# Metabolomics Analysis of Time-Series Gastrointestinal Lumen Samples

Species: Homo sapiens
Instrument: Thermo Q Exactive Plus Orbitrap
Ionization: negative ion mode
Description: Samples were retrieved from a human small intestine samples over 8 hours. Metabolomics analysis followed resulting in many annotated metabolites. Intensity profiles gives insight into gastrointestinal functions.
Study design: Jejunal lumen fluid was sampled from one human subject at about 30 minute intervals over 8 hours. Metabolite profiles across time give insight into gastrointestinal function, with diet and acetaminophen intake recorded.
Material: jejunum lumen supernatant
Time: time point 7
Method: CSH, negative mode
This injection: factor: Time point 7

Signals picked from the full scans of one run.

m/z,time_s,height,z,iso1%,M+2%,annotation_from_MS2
325.1825,45,4.7e7,1,20,4,
293.1778,45,9.1e6,-,-,-,
571.2862,45,5.5e6,-,-,-,LPI 16:0; C25H49O12P [M-H]-
339.1981,45,2.1e6,-,-,-,
271.2265,45,1.5e6,-,-,-,C16H31O3-
293.2107,45,1.5e6,-,-,-,
297.2419,45,9.2e5,-,-,-,
154.9456,47,2.2e6,-,-,-,
212.0147,50,1.1e6,-,-,-,
154.9456,51,2.1e6,-,-,-,
212.0199,53,9.7e5,-,-,-,
325.1827,54,4.0e6,1,20,5,
571.2863,54,1.4e6,1,28,7,LPI 16:0; C25H49O12P [M-H]-
212.1305,55,1.3e6,1,10,-,
212.0144,55,9.0e5,-,-,-,
154.9456,58,2.3e6,-,-,-,
212.0176,61,1.3e6,-,-,-,
212.0140,61,8.7e5,-,-,-,
154.9456,62,2.4e6,-,-,-,
212.1277,62,1.2e6,-,-,-,
339.1982,62,1.5e6,-,-,-,
232.9232,62,1.3e6,-,-,-,
212.0202,62,8.0e5,-,-,-,
154.9456,64,2.5e6,-,-,-,
737.3941,64,7.8e5,1,44,-,
333.2268,65,1.1e6,1,19,-,
208.9332,67,1.4e6,-,-,-,
154.9456,69,2.8e6,-,-,-,
578.3439,70,4.5e6,1,34,6,
476.2760,71,3.7e6,1,27,6,LPE 18:2; C23H44NO7P [M-H]-
141.0152,73,3.8e6,-,-,-,
212.0143,73,1.1e6,-,-,-,
497.2864,76,1.2e6,1,24,-,LPG 17:0; C23H47O9P [M-H]-
464.2760,76,7.3e6,1,25,4,
141.0152,79,3.9e6,-,-,-,
599.3180,82,1.2e6,1,33,-,LPI 18:0; C27H53O12P [M-H]-
395.1875,83,8.9e5,1,31,22,
299.2002,83,1.1e7,1,23,2,
301.2158,83,3.6e6,1,23,3,
212.1281,84,1.3e6,1,12,4,
212.0826,85,3.2e6,-,-,-,
554.3437,85,4.2e7,1,30,6,
540.3283,85,3.5e6,1,29,6,
489.2754,85,2.6e6,1,29,5,
480.3072,85,1.3e6,1,25,-,C23H47NO7P-
636.3470,85,7.9e5,1,30,-,
452.2762,86,7.3e6,1,23,4,LPE 16:0; C21H44NO7P [M-H]-
212.1303,86,1.4e6,-,-,-,
140.9995,86,8.4e5,-,-,-,
580.3595,86,8.0e5,1,33,-,
373.2034,88,1.1e6,1,21,54,
277.2159,88,6.0e7,1,19,2,
359.2188,89,1.5e6,1,23,-,
212.0194,89,1.2e6,-,-,-,
227.2003,91,2.4e6,1,16,-,
208.9333,93,1.4e6,-,-,-,
154.9457,93,2.6e6,-,-,-,
212.0158,93,1.3e6,-,-,-,
212.1328,93,9.5e5,-,-,-,
313.2160,94,5.9e6,1,22,3,
580.3597,94,5.4e6,1,33,8,C28H55NO9P-
212.1284,95,1.2e6,1,11,-,
327.2314,96,1.0e7,1,23,3,C22H31O2-
478.2918,96,2.8e6,1,26,5,LPE 18:1; C23H46NO7P [M-H]-
411.2734,97,2.9e6,1,28,5,
387.2291,97,1.3e6,1,25,31,
313.2160,100,4.1e6,1,23,3,
141.0152,100,3.9e6,-,-,-,
212.0185,100,1.2e6,1,11,-,
212.1267,101,9.2e5,-,-,-,
212.1276,104,9.2e5,-,-,-,
253.2160,105,4.8e6,1,18,-,
232.9233,105,1.3e6,-,-,-,
301.2159,105,9.6e5,1,18,-,
568.3596,106,5.3e6,1,34,8,
154.9457,106,2.8e6,-,-,-,
141.0152,107,4.0e6,-,-,-,
212.1300,107,1.4e6,-,-,-,
303.2315,108,2.3e7,1,22,3,C20H31O2-
385.2344,109,8.0e5,1,25,-,
212.0185,112,1.2e6,1,10,-,
241.2160,114,1.7e6,1,20,-,
301.2159,115,1.2e6,1,30,-,
279.2316,116,1.2e8,1,20,2,
361.2345,116,2.6e6,1,22,2,
375.2191,116,2.2e6,1,22,72,
212.0155,118,1.3e6,1,11,-,
154.9457,120,2.4e6,-,-,-,
141.0152,120,4.2e6,-,-,-,
329.2472,120,1.2e6,1,22,-,
212.0199,124,1.0e6,-,-,-,
413.2892,126,4.9e6,1,25,3,
389.2449,126,2.1e6,1,27,28,
212.1330,126,9.8e5,-,-,-,
212.1300,131,1.3e6,1,11,-,
582.3755,131,9.9e6,1,32,7,LPC 18:0; C26H54NO7P [M+CH3COO]-
172.9563,131,4.2e6,-,-,-,C7H3Cl2O-
568.3597,131,1.0e6,1,30,-,LPC 18:0; C26H54NO7P [M+HCOO]-
212.0178,132,1.3e6,1,11,-,
154.9457,132,2.6e6,-,-,-,
331.2659,132,1.0e6,1,19,-,
480.3075,133,2.9e6,1,28,4,
305.2473,134,7.9e6,1,22,3,
141.0154,134,3.7e6,-,-,-,
406.3205,134,9.1e5,1,29,-,
212.0144,135,1.0e6,1,11,-,
141.0152,136,4.4e6,-,-,-,
212.0200,139,1.1e6,-,-,-,
258.2505,140,3.1e7,1,17,1,
214.0800,140,8.3e5,-,-,-,
212.1273,141,1.0e6,-,-,-,
255.2317,141,2.1e8,1,18,1,
337.2346,141,4.4e6,1,22,2,
351.2194,141,3.8e6,1,21,85,
511.4710,141,1.9e6,1,32,-,
355.2107,141,1.2e6,1,20,-,
141.0152,142,4.3e6,-,-,-,
212.1331,142,9.0e5,-,-,-,
141.0152,149,4.4e6,-,-,-,
212.1273,150,1.2e6,-,-,-,
389.2893,151,2.1e6,1,22,-,
212.0143,154,1.1e6,1,6,-,
281.2473,154,1.4e8,1,20,2,
377.2349,154,3.2e6,1,25,73,
363.2502,154,3.1e6,1,22,2,
455.2121,154,8.5e5,1,25,-,
212.0185,156,1.4e6,1,10,-,
212.1274,157,1.1e6,-,-,-,
212.0827,157,2.2e6,-,-,-,
655.4195,159,8.3e5,1,47,-,
691.3960,159,8.0e5,1,47,41,
212.1300,159,1.4e6,-,-,-,
389.2894,159,1.3e6,1,22,-,
154.9457,160,2.4e6,-,-,-,
212.0144,160,1.1e6,1,11,-,
141.0152,161,4.3e6,-,-,-,
269.2476,162,8.4e5,1,25,-,
415.3050,162,4.5e6,1,29,5,
391.2611,162,1.8e6,1,25,30,
212.1332,163,9.3e5,-,-,-,
303.2317,164,8.7e5,1,25,-,
465.3023,167,2.6e7,1,32,3,
307.2630,168,1.2e6,1,25,-,
591.3884,169,1.5e6,1,34,9,C34H55O8-
141.0152,170,4.1e6,-,-,-,
415.3049,170,1.5e6,1,30,-,
269.2475,171,2.0e7,1,19,2,
212.0170,171,1.3e6,-,-,-,
154.9457,172,2.2e6,-,-,-,
212.0146,173,1.1e6,-,-,-,
141.0153,174,4.7e6,-,-,-,
212.1327,174,1.1e6,-,-,-,
154.9458,176,2.1e6,-,-,-,
403.3049,177,1.5e6,1,24,-,
212.1313,181,1.3e6,-,-,-,
212.0148,181,1.2e6,-,-,-,
242.1749,181,1.1e6,-,-,-,C13H24NO3-
379.2605,183,2.0e7,1,22,29,
141.0153,183,5.4e6,1,6,-,
269.2475,183,3.9e6,1,17,-,
377.2713,183,2.3e6,-,-,-,
403.3046,183,2.2e8,1,24,4,
389.2893,183,2.9e7,1,23,-,
386.2895,183,8.6e5,1,21,-,
212.0176,184,1.5e6,-,-,-,
461.2475,187,9.8e5,2,46,-,
208.9334,188,1.1e6,-,-,-,
232.9234,188,1.2e6,-,-,-,
441.2479,189,1.4e6,1,31,-,
417.2037,189,9.9e5,1,27,39,
381.2271,189,8.2e5,1,30,-,
391.2870,191,1.1e7,1,25,3,
501.3220,191,1.7e6,1,25,-,
331.2660,191,1.1e6,-,-,-,
457.3152,192,2.3e7,1,27,5,
141.0153,192,5.9e6,-,-,-,
433.2706,192,5.8e6,1,26,33,
468.3130,192,9.6e5,1,16,-,
681.5652,192,8.8e5,1,42,-,
283.2629,192,3.6e8,1,20,2,
365.2657,192,1.1e7,1,21,3,
379.2505,192,8.3e6,1,22,43,
589.5157,192,1.9e6,1,33,-,C36H70NaO4-
367.2425,193,6.8e6,1,20,30,
567.5336,193,3.3e6,1,34,-,
615.5367,193,3.0e6,1,45,-,
351.2502,193,2.1e6,1,23,-,
212.0200,193,1.4e6,-,-,-,
447.2686,193,1.2e6,-,-,-,
329.2684,193,1.1e6,1,16,-,
463.3262,193,1.8e6,-,-,-,
212.0160,193,1.5e6,-,-,-,
491.3573,193,7.9e5,-,-,-,
212.1329,193,1.2e6,-,-,-,
417.3206,194,7.9e5,1,24,50,
208.9334,196,1.0e6,-,-,-,
760.5168,196,9.2e5,1,53,15,
212.1331,197,1.1e6,-,-,-,
309.2787,197,4.3e6,1,22,3,
417.3207,199,1.6e6,1,25,-,
141.0153,200,5.3e6,-,-,-,
212.0187,200,1.3e6,-,-,-,
141.0153,202,5.5e6,-,-,-,
212.1335,202,1.0e6,1,13,-,
212.0143,203,1.3e6,-,-,-,
297.2787,204,1.0e6,1,25,-,
212.1333,207,1.0e6,-,-,-,
141.0153,207,5.6e6,-,-,-,
212.0170,209,1.4e6,-,-,-,
174.9522,211,8.7e5,-,-,-,
212.0140,212,9.9e5,-,-,-,
212.1294,214,1.4e6,-,-,-,
212.1329,214,1.2e6,-,-,-,
141.0153,215,5.5e6,-,-,-,
214.0800,215,7.8e5,-,-,-,
232.9234,216,1.2e6,-,-,-,
738.5061,218,3.6e6,1,44,10,
212.1304,219,1.5e6,-,-,-,
141.0153,220,6.0e6,-,-,-,
212.1271,220,1.1e6,-,-,-,
609.3908,220,7.6e6,1,40,34,
633.4352,220,4.2e6,1,36,11,
619.4195,220,8.9e5,1,35,-,
214.0799,222,8.3e5,-,-,-,
141.0153,225,5.8e6,-,-,-,
311.2944,227,1.3e7,1,22,3,
212.1284,229,1.4e6,-,-,-,
794.5072,229,8.7e5,1,45,18,
212.1331,230,8.9e5,-,-,-,
337.3099,230,8.4e5,1,22,-,
597.3910,231,4.2e6,1,37,31,
621.4353,231,2.1e6,1,38,10,
714.5061,231,2.2e6,1,46,11,
126.9996,234,7.9e5,-,-,-,
609.3909,234,3.5e6,1,34,32,
633.4353,234,1.5e6,1,46,13,
212.1326,234,1.3e6,-,-,-,
740.5220,235,3.0e6,1,42,11,C41H76NO8P [M-H]-
212.0168,236,1.5e6,-,-,-,
212.0200,238,9.9e5,-,-,-,
212.0647,243,3.3e6,-,-,-,
611.4064,243,1.1e7,1,39,-,
635.4508,243,2.0e7,1,39,10,
141.0153,243,6.9e6,-,-,-,
621.4351,243,5.5e6,1,40,11,
505.3733,243,3.2e6,1,35,10,
491.3575,243,1.5e6,1,37,4,
449.3107,243,9.0e5,1,37,-,
463.3265,244,2.2e6,1,31,7,
377.2714,244,2.1e6,1,22,-,
614.4071,244,1.3e6,-,-,-,
212.0196,244,1.3e6,-,-,-,
214.0800,244,9.1e5,1,7,-,
212.1296,245,1.5e6,1,11,-,
613.4035,245,3.7e6,-,-,-,
325.3100,245,1.1e6,1,23,-,
690.5059,246,1.1e6,1,39,-,C37H73NO8P-
833.5169,248,1.6e6,1,53,12,PI 34:2; C43H79O13P [M-H]-
212.1333,248,9.6e5,-,-,-,
212.1276,251,1.1e6,-,-,-,
716.5216,251,1.2e6,1,47,11,C39H76NO8P [M-H]-
212.1298,251,1.5e6,-,-,-,
722.4961,252,8.0e5,1,48,40,
212.0139,252,1.1e6,-,-,-,
212.0204,253,9.1e5,-,-,-,
126.9996,254,8.8e5,-,-,-,
742.5377,255,1.1e6,1,43,-,
212.1337,256,9.0e5,-,-,-,
141.0153,258,6.2e6,-,-,-,
515.3934,259,2.8e6,1,30,6,
491.3550,259,1.1e6,1,40,-,
481.3289,259,1.0e6,1,32,37,
766.5226,261,8.0e5,1,36,28,C40H77NO10 [M+Cl]-
126.9996,264,8.6e5,-,-,-,
141.0153,265,6.5e6,-,-,-,
339.3256,265,4.5e6,1,24,3,
417.3361,266,2.5e6,1,29,5,
212.0198,266,1.2e6,-,-,-,
212.0165,266,1.4e6,-,-,-,
212.0139,268,8.8e5,-,-,-,
212.1309,269,1.5e6,-,-,-,
141.0153,269,6.3e6,-,-,-,
748.5117,271,2.4e6,1,48,36,C40H75NO9 [M+Cl]-
712.5352,271,1.1e6,1,50,13,C40H75NO9 [M-H]-
772.5564,272,1.3e6,1,60,14,C42H78NO11-
212.0142,272,1.1e6,1,11,-,
212.1273,275,9.8e5,-,-,-,
212.0138,277,8.6e5,-,-,-,
126.9997,278,8.5e5,-,-,-,
212.1332,279,1.1e6,-,-,-,
212.1272,280,1.0e6,1,13,-,
212.0143,280,9.9e5,-,-,-,
141.0153,281,6.4e6,-,-,-,
141.0153,283,6.0e6,-,-,-,
212.1274,285,9.2e5,-,-,-,
353.3413,286,1.2e6,1,25,-,
750.5274,286,1.2e6,1,48,39,
141.0153,287,6.7e6,-,-,-,
212.1285,288,1.3e6,-,-,-,
212.0179,289,1.4e6,-,-,-,
126.9997,291,9.3e5,-,-,-,
491.3579,292,2.1e6,-,-,-,
126.9997,292,9.4e5,-,-,-,
141.0153,293,8.3e6,1,6,1,
212.1312,293,1.5e6,-,-,-,
212.0204,293,1.1e6,-,-,-,
212.0138,293,8.6e5,-,-,-,
750.5278,293,8.7e5,1,38,43,
505.3736,294,9.3e6,1,33,8,
367.2427,294,4.4e6,1,23,38,
377.2715,294,2.9e6,1,18,7,
331.2663,294,1.0e6,1,20,-,
358.1500,294,1.0e6,1,22,-,
293.1748,294,1.0e6,1,17,-,
463.3267,294,2.4e6,1,31,-,
433.3339,294,8.5e5,1,25,-,
586.4592,298,1.3e6,1,41,36,
212.1279,299,1.3e6,-,-,-,
212.1287,304,1.5e6,-,-,-,
481.3288,304,1.0e6,1,29,38,
212.1318,306,1.6e6,-,-,-,
212.0194,306,1.5e6,1,11,-,
749.5317,307,6.1e7,1,43,11,
775.5951,307,7.5e6,1,48,11,C40H81N2O6P [M+CH3COO]-
491.3577,307,2.6e6,1,33,9,
463.3266,307,1.5e6,1,27,5,
831.5351,307,1.0e6,1,53,16,
761.5793,307,8.7e5,1,48,-,
141.0153,307,7.2e6,-,-,-,
505.3735,307,5.2e6,1,39,8,
212.0149,307,1.2e6,-,-,-,
293.1747,308,8.4e5,-,-,-,
367.3566,308,8.3e6,1,28,3,
212.1286,308,1.5e6,-,-,-,
212.1325,310,1.2e6,1,12,4,
141.0153,313,6.9e6,-,-,-,
126.9997,313,8.7e5,-,-,-,
212.1286,315,1.5e6,-,-,-,
141.0153,315,6.5e6,-,-,-,
126.9996,316,9.7e5,-,-,-,
214.0799,316,8.2e5,-,-,-,
212.0201,317,1.0e6,-,-,-,
141.0153,318,6.9e6,-,-,-,
126.9997,320,9.0e5,-,-,-,
126.9996,324,1.1e6,-,-,-,
141.0153,324,8.5e6,-,-,-,
505.3735,324,7.3e6,1,36,8,
491.3578,324,3.1e6,1,33,7,
377.2715,324,2.0e6,1,24,7,
212.1305,325,1.5e6,1,9,-,
463.3267,325,1.4e6,1,34,9,
212.0149,325,1.3e6,-,-,-,
481.3289,328,8.2e5,-,-,-,
212.0197,330,1.2e6,-,-,-,
473.3982,332,6.0e7,1,34,6,C31H53O3-
509.3748,332,9.7e6,1,32,30,
519.4037,332,6.5e6,1,36,8,C32H55O5-
212.0160,332,1.6e6,1,11,-,
381.3724,332,9.3e5,1,26,-,
533.4198,332,8.0e5,1,42,-,
141.0153,332,7.4e6,-,-,-,
212.1274,333,1.3e6,-,-,-,
212.0200,334,1.2e6,-,-,-,
818.5898,335,2.2e6,1,45,16,
212.1308,335,1.5e6,1,10,-,
212.0140,336,9.9e5,-,-,-,
232.9235,338,9.7e5,-,-,-,
141.0153,339,7.2e6,-,-,-,
572.4799,340,3.2e6,1,39,28,
596.5245,341,9.7e5,1,45,10,Cer 34:1;O2; C34H67NO3 [M+CH3COO]-
212.1334,342,1.1e6,-,-,-,
126.9998,342,8.4e5,-,-,-,
126.9996,344,9.8e5,-,-,-,
141.0153,345,7.3e6,-,-,-,
141.0153,349,7.1e6,-,-,-,
563.3397,349,2.0e6,1,48,16,
599.3167,349,1.1e6,1,52,56,
126.9997,349,9.7e5,-,-,-,
141.0153,351,7.1e6,-,-,-,
126.9997,351,1.0e6,-,-,-,
212.1300,351,1.5e6,1,12,-,
212.1322,351,1.4e6,1,12,-,
214.0802,353,9.8e5,1,12,-,
126.9997,354,9.3e5,-,-,-,
141.0153,355,7.4e6,-,-,-,
395.3880,355,1.0e6,1,31,-,
212.0154,356,1.4e6,1,10,-,
126.9997,358,9.9e5,-,-,-,
212.1336,359,8.6e5,-,-,-,
212.0183,359,1.5e6,1,11,-,
614.5179,360,8.9e5,-,-,-,
610.5398,361,1.7e7,1,43,10,Cer 35:1;O2; C35H69NO3 [M+CH3COO]-
586.4955,361,1.2e7,1,39,32,
596.5244,361,6.8e6,1,38,8,Cer 35:1;O2; C35H69NO3 [M+HCOO]-
550.5185,361,1.7e6,1,40,9,
506.3760,362,8.2e5,-,-,-,
141.0153,362,8.3e6,-,-,-,
613.5144,362,2.1e6,-,-,-,
212.1331,362,1.2e6,-,-,-,
491.3579,363,8.7e5,1,41,-,
